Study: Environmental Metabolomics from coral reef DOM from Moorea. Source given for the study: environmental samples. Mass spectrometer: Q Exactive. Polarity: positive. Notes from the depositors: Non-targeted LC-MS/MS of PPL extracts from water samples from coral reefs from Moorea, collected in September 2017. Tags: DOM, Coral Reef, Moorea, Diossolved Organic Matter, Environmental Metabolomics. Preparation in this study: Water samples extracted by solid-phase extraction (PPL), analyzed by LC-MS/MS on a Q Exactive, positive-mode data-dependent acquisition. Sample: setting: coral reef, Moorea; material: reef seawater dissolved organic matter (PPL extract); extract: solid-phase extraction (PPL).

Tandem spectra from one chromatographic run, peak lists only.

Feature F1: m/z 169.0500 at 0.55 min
strong (>30%): 128.019 146.030
medium (5-30%): 82.014 100.024 105.003 110.009 118.035
weak (<5%): 86.993 136.046 151.035 164.040 169.047

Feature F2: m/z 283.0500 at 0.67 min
strong (>30%): 209.129 224.152
medium (5-30%): 111.044 180.066 223.144 253.118 268.142 283.054
weak (<5%): 165.079 194.105 195.126

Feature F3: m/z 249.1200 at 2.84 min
strong (>30%): 231.113
medium (5-30%): 203.118 216.090
weak (<5%): 188.094

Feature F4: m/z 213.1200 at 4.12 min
strong (>30%): 213.121
medium (5-30%): 94.065 95.068 119.060 120.064 196.095

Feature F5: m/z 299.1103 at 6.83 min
strong (>30%): 299.108
medium (5-30%): 95.049 105.070 107.049 107.086 109.065 119.086 127.076 133.101 147.081 161.096 179.070 189.091 193.086 207.066 207.102 221.117 267.145

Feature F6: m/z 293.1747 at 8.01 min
strong (>30%): 90.055 91.059 107.049 131.086 145.101 157.101 159.081 159.117 173.096 173.133 201.091 201.128 215.143 233.117 243.138 261.151 275.164 293.174

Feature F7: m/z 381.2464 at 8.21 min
strong (>30%): 381.246
medium (5-30%): 81.070 91.054 93.070 95.086 97.065 105.070 107.049 107.086 109.065 109.101 119.086 121.065 121.101 139.075 147.081 161.096 177.128

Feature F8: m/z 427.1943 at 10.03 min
strong (>30%): 81.070 93.070 95.049 95.086 99.044 99.081 105.070 107.049 107.086 109.101 119.086 121.101 133.102 135.081 145.102 149.096 173.097 327.141

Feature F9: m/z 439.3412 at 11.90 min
strong (>30%): 371.163 439.342

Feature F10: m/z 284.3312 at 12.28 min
strong (>30%): 284.331
weak (<5%): 80.948 88.076

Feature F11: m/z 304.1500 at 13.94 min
strong (>30%): 147.044 223.112 241.123 269.118 287.128
medium (5-30%): 149.060 208.884 225.128 226.894
weak (<5%): 90.898 113.060 139.003 157.014 230.869 269.141 280.869 299.887 300.859

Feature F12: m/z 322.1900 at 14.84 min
strong (>30%): 129.018 185.081
medium (5-30%): 157.014 203.091
weak (<5%): 111.009 115.075 139.003 143.034 147.029 167.070 259.155 272.139
